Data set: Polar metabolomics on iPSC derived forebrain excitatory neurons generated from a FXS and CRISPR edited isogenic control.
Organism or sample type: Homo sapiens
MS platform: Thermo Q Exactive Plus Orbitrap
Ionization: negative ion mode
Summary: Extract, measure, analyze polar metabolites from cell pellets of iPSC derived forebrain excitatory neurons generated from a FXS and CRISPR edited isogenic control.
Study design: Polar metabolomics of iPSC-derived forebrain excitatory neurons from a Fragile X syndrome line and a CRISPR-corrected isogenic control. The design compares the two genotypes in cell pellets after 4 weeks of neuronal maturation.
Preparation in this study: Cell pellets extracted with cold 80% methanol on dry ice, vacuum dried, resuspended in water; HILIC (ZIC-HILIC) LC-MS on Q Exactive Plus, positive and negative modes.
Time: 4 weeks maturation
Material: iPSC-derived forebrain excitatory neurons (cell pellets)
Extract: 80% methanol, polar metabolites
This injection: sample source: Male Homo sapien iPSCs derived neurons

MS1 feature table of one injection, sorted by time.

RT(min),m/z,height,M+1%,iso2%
4.65,155.045,5.3e4,-,-
4.65,198.041,4.8e4,-,-
4.65,173.065,4.6e4,-,-
4.65,99.007,4.3e4,-,-
4.67,182.963,8.4e4,-,-
4.67,71.012,5.6e4,-,-
4.67,126.055,4.7e4,-,-
4.67,208.062,4.5e4,-,-
4.69,115.002,9.2e4,-,-
4.69,136.998,5.0e4,-,-
4.69,113.023,4.5e4,-,-
4.69,80.010,3.3e4,-,-
4.72,178.025,3.5e4,-,-
4.74,117.020,2.2e5,-,-
4.74,84.950,1.5e5,-,-
4.74,148.070,6.0e4,-,-
4.74,106.036,5.8e4,-,-
4.74,243.081,5.7e4,-,-
4.74,84.044,5.5e4,-,-
4.74,152.082,4.5e4,-,-
4.74,134.894,3.3e4,-,-
4.74,178.081,3.1e4,-,-
4.77,112.050,9.7e4,-,-
4.77,182.012,7.7e4,-,-
4.77,195.067,6.4e4,-,-
4.77,109.003,5.8e4,-,-
4.77,110.071,5.3e4,-,-
4.77,73.016,4.9e4,-,-
4.77,141.020,4.8e4,-,-
4.77,206.068,4.8e4,-,-
4.77,96.044,4.7e4,-,-
4.77,174.030,4.6e4,-,-
4.77,171.030,4.3e4,-,-
4.77,123.038,4.0e4,-,-
4.77,173.065,3.8e4,-,-
4.77,148.014,3.4e4,-,-
4.77,211.062,3.3e4,-,-
4.79,88.039,1.2e5,-,-
4.79,130.050,1.0e5,-,-
4.79,133.991,4.0e4,-,-
4.79,93.019,3.6e4,-,-
4.79,188.939,3.3e4,-,-
4.81,146.081,3.2e4,-,-
4.84,181.050,1.6e5,-,-
4.84,194.905,4.8e4,-,-
4.84,120.032,4.1e4,-,-
4.84,96.976,3.9e4,-,-
4.84,156.066,3.6e4,-,-
4.86,79.956,4.6e4,-,-
4.86,170.081,4.0e4,-,-
4.89,166.017,7.2e4,-,-
4.89,210.088,5.9e4,-,-
4.89,168.041,5.8e4,-,-
4.89,167.107,4.6e4,-,-
4.89,121.003,3.9e4,-,-
4.91,153.066,5.6e4,-,-
4.91,194.056,4.7e4,-,-
4.91,93.027,4.5e4,-,-
4.91,93.019,4.3e4,-,-
4.91,124.059,3.9e4,-,-
4.93,170.996,2.0e5,-,-
4.93,353.115,4.3e4,-,-
4.93,176.093,4.2e4,-,-
4.93,178.025,3.8e4,-,-
4.93,197.046,3.5e4,-,-
4.93,80.010,3.4e4,-,-
4.93,292.192,3.0e4,-,-
4.96,204.064,1.9e5,-,-
4.96,238.128,1.2e5,-,-
4.96,165.091,9.6e4,-,-
4.96,211.097,5.9e4,-,-
4.96,115.920,3.2e4,-,-
4.98,180.066,1.4e5,-,-
4.98,165.068,6.3e4,-,-
4.98,139.006,6.0e4,-,-
4.98,151.039,5.7e4,-,-
4.98,162.055,5.4e4,-,-
4.98,188.082,4.7e4,-,-
4.98,206.068,4.4e4,-,-
4.98,243.063,4.3e4,-,-
4.98,158.081,4.2e4,-,-
4.98,192.088,4.0e4,-,-
4.98,100.932,3.3e4,-,-
4.98,192.041,3.3e4,-,-
4.99,457.097,3.8e4,20,-
4.99,538.194,3.4e4,33,-
5.01,375.160,6.7e4,20,-
5.01,79.956,5.9e4,-,-
5.03,338.037,1.5e5,-,-
5.03,192.066,1.1e5,-,-
5.03,166.075,7.2e4,-,-
5.03,391.126,6.8e4,-,-
5.03,310.029,6.4e4,-,-
5.03,132.867,5.1e4,-,-
5.03,72.008,4.5e4,-,-
5.03,136.998,4.4e4,-,-
5.03,127.075,3.7e4,-,-
5.03,457.271,3.3e4,-,-
5.05,206.049,1.7e5,-,-
5.05,107.037,1.2e5,-,-
5.05,416.098,5.8e4,-,-
5.05,141.030,4.9e4,-,-
5.05,92.013,3.8e4,-,-
5.05,117.055,3.4e4,-,-
5.05,385.071,3.1e4,-,-
5.08,151.070,6.2e4,-,-
5.08,186.067,5.9e4,-,-
5.08,84.044,5.1e4,-,-
5.08,103.998,5.0e4,-,-
5.08,125.071,5.0e4,-,-
5.08,356.160,5.0e4,-,-
5.08,123.038,4.9e4,-,-
5.08,207.052,4.8e4,-,-
5.08,141.020,4.8e4,-,-
5.08,281.151,4.8e4,-,-
5.08,149.071,4.6e4,-,-
5.08,124.039,4.6e4,-,-
5.08,127.014,4.4e4,-,-
5.08,156.066,4.4e4,-,-
5.08,119.048,4.2e4,-,-
5.08,211.062,3.9e4,-,-
5.08,233.104,3.7e4,-,-
5.08,232.120,3.0e4,-,-
5.10,147.055,8.0e4,-,-
5.10,220.084,6.4e4,-,-
5.10,140.071,5.8e4,-,-
5.10,126.030,5.6e4,-,-
5.10,208.062,4.6e4,-,-
5.10,269.104,3.7e4,-,-
5.10,176.065,3.5e4,-,-
5.10,163.050,3.3e4,-,-
5.10,179.093,3.3e4,-,-
5.10,124.014,3.2e4,-,-
5.13,96.044,5.2e4,-,-
5.13,153.066,4.3e4,-,-
5.13,94.037,3.9e4,-,-
5.13,163.070,3.9e4,-,-
5.13,174.030,3.4e4,-,-
5.15,187.073,7.7e4,-,-
5.15,214.109,5.7e4,-,-
5.15,107.060,4.4e4,-,-
5.15,78.958,4.2e4,-,-
5.15,163.039,4.1e4,-,-
5.15,204.052,3.9e4,-,-
5.18,117.020,1.8e5,-,-
5.18,106.036,5.9e4,-,-
5.18,186.041,5.7e4,-,-
5.18,109.003,5.7e4,-,-
5.18,139.014,5.6e4,-,-
5.18,199.081,5.5e4,-,-
5.18,171.030,5.2e4,-,-
5.18,139.061,5.1e4,-,-
5.18,176.093,5.1e4,-,-
5.18,136.998,4.3e4,-,-
5.18,199.037,4.2e4,-,-
5.18,129.045,3.8e4,-,-
5.18,127.014,3.5e4,-,-
5.18,214.092,3.5e4,-,-
5.18,151.014,3.5e4,-,-
5.18,192.041,3.5e4,-,-
5.18,158.126,3.4e4,-,-
5.20,328.046,2.1e5,13,-
5.20,194.905,6.0e4,-,-
5.20,122.966,5.6e4,-,-
5.25,172.957,1.8e5,-,-
5.25,162.959,1.5e5,-,-
5.25,154.946,9.5e4,-,-
5.27,228.932,7.7e4,-,-
5.27,175.025,3.6e4,-,-
5.27,185.154,3.4e4,-,-
5.27,127.075,3.2e4,-,-
5.27,99.055,3.1e4,-,-
5.30,117.020,1.9e5,-,-
5.30,119.043,8.8e4,-,-
5.30,100.984,8.2e4,-,-
5.30,197.057,6.0e4,-,-
5.30,164.057,5.7e4,-,-
5.30,312.011,5.5e4,-,-
5.30,192.077,5.4e4,-,-
5.30,171.030,4.8e4,-,-
5.30,188.082,4.7e4,-,-
5.30,206.068,4.5e4,-,-
5.30,92.013,4.5e4,-,-
5.30,124.014,4.2e4,-,-
5.30,221.068,4.2e4,-,-
5.30,107.060,4.0e4,-,-
5.30,160.087,4.0e4,-,-
5.30,214.092,3.9e4,-,-
5.30,152.082,3.8e4,-,-
5.30,156.942,3.8e4,-,-
5.30,90.932,3.8e4,-,-
5.30,182.056,3.7e4,-,-
5.30,100.998,3.5e4,-,-
5.30,139.061,3.2e4,-,-
5.30,287.126,3.0e4,-,-
5.32,192.088,4.5e4,-,-
5.32,121.003,4.4e4,-,-
5.32,74.992,4.0e4,-,-
5.32,174.030,3.8e4,-,-
5.32,194.056,3.7e4,-,-
